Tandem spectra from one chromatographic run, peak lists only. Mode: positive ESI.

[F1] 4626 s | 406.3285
mz <- c(179.067, 360.178, 360.325, 406.330)
intensity <- c(266, 102, 928, 1000)

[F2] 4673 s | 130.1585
mz <- c(41.039, 55.935, 57.069)
intensity <- c(571, 163, 1000)

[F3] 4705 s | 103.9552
mz <- c(44.058, 55.936, 72.081, 75.996)
intensity <- c(343, 251, 1000, 43)

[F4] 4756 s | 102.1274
mz <- c(41.040, 43.056, 56.942, 56.973, 59.951, 59.961, 71.953, 102.124)
intensity <- c(292, 1000, 800, 37, 161, 41, 107, 925)

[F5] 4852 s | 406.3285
mz <- c(360.322, 406.328)
intensity <- c(1000, 141)

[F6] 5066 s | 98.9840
mz <- c(62.964, 80.973, 81.005, 98.985)
intensity <- c(103, 1000, 51, 249)

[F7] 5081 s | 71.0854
mz <- c(42.034, 42.057, 42.810)
intensity <- c(1000, 67, 170)

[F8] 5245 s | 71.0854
mz <- c(41.104, 41.113, 54.035)
intensity <- c(519, 104, 1000)

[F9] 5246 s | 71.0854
mz <- c(41.037, 43.053, 43.076, 53.937)
intensity <- c(153, 767, 53, 1000)

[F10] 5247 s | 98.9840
mz <- c(41.027, 55.017, 62.965, 80.974)
intensity <- c(129, 69, 290, 1000)

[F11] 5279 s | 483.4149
mz <- c(59.061, 60.081, 133.083, 414.867)
intensity <- c(1000, 37, 103, 31)

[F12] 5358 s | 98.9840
mz <- c(71.068, 80.974, 81.004, 98.984)
intensity <- c(462, 1000, 51, 521)

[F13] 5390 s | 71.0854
mz <- c(41.038, 41.052)
intensity <- c(1000, 132)

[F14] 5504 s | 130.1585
mz <- c(43.029, 57.070, 72.369, 74.098, 74.130, 88.338)
intensity <- c(607, 1000, 33, 985, 108, 66)

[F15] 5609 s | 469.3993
mz <- c(45.045, 123.041, 169.159)
intensity <- c(1000, 131, 34)

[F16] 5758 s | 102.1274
mz <- c(57.068, 58.066, 60.079, 74.096, 102.125)
intensity <- c(800, 1000, 950, 280, 965)

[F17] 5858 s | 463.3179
mz <- c(369.275, 370.702, 394.826, 463.315)
intensity <- c(22, 42, 197, 1000)

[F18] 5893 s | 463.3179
mz <- c(59.060, 305.900, 463.320)
intensity <- c(306, 83, 1000)

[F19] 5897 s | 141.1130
mz <- c(42.035, 109.052, 112.078, 141.111)
intensity <- c(1000, 515, 971, 702)

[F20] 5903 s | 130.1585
mz <- c(41.038, 41.061, 57.071, 130.157)
intensity <- c(520, 40, 1000, 716)

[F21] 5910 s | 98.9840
mz <- c(43.018, 80.974)
intensity <- c(269, 1000)

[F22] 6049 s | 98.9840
mz <- c(53.038, 72.042, 80.973, 98.985)
intensity <- c(483, 132, 1000, 560)

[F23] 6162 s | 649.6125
mz <- c(58.042, 81.069, 111.118, 123.113, 125.132, 289.287, 347.293, 447.344, 511.482, 529.497, 530.502, 547.509, 571.539, 589.553, 649.619)
intensity <- c(44, 49, 65, 38, 45, 45, 58, 34, 53, 1000, 53, 252, 137, 42, 56)

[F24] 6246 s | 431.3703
mz <- c(45.044, 67.053, 161.080, 163.114, 179.088, 259.169, 289.152, 305.188, 305.230, 311.299, 340.322, 341.216, 431.373)
intensity <- c(38, 15, 129, 22, 106, 47, 18, 16, 363, 33, 21, 30, 1000)

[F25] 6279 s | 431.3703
mz <- c(57.066, 59.062, 100.073, 133.063, 135.083, 140.081, 151.168, 161.077, 169.085, 287.210, 299.125, 305.231, 312.302, 322.301, 395.314, 414.104, 414.145, 431.372)
intensity <- c(56, 37, 17, 42, 32, 21, 25, 116, 36, 30, 12, 199, 42, 31, 16, 61, 11, 1000)

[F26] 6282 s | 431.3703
mz <- c(101.105, 109.099, 110.097, 151.163, 161.076, 162.135, 305.232, 311.294, 391.092, 431.372)
intensity <- c(46, 33, 27, 18, 139, 21, 326, 23, 33, 1000)

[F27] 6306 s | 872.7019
mz <- c(89.059, 133.085, 253.186, 447.345, 448.348, 448.423, 449.351, 455.241, 709.412, 872.709)
intensity <- c(167, 34, 48, 1000, 933, 33, 55, 39, 35, 100)

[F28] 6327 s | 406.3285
mz <- c(68.993, 85.099, 162.124, 290.113, 303.885, 325.108, 360.323, 360.380, 388.039, 389.355, 406.326)
intensity <- c(39, 139, 67, 46, 41, 110, 1000, 37, 91, 61, 631)

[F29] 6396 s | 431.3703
mz <- c(69.031, 81.069, 133.084, 137.055, 161.079, 194.108, 268.268, 287.201, 289.996, 304.228, 305.197, 305.228, 312.296, 316.173, 319.184, 340.320, 368.241, 431.370)
intensity <- c(41, 49, 33, 18, 162, 48, 12, 21, 15, 10, 58, 138, 107, 38, 22, 20, 17, 1000)

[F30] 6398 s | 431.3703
mz <- c(43.018, 45.035, 70.024, 80.952, 102.095, 156.134, 161.081, 161.123, 179.088, 247.094, 305.175, 305.229, 311.290, 312.300, 332.235, 336.924, 343.018, 431.372)
intensity <- c(35, 11, 24, 15, 18, 19, 149, 9, 43, 26, 13, 127, 29, 19, 16, 19, 22, 1000)

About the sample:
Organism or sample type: Homo sapiens
Instrument: 6545 Q-TOF LC/MS
This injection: blank injection
Study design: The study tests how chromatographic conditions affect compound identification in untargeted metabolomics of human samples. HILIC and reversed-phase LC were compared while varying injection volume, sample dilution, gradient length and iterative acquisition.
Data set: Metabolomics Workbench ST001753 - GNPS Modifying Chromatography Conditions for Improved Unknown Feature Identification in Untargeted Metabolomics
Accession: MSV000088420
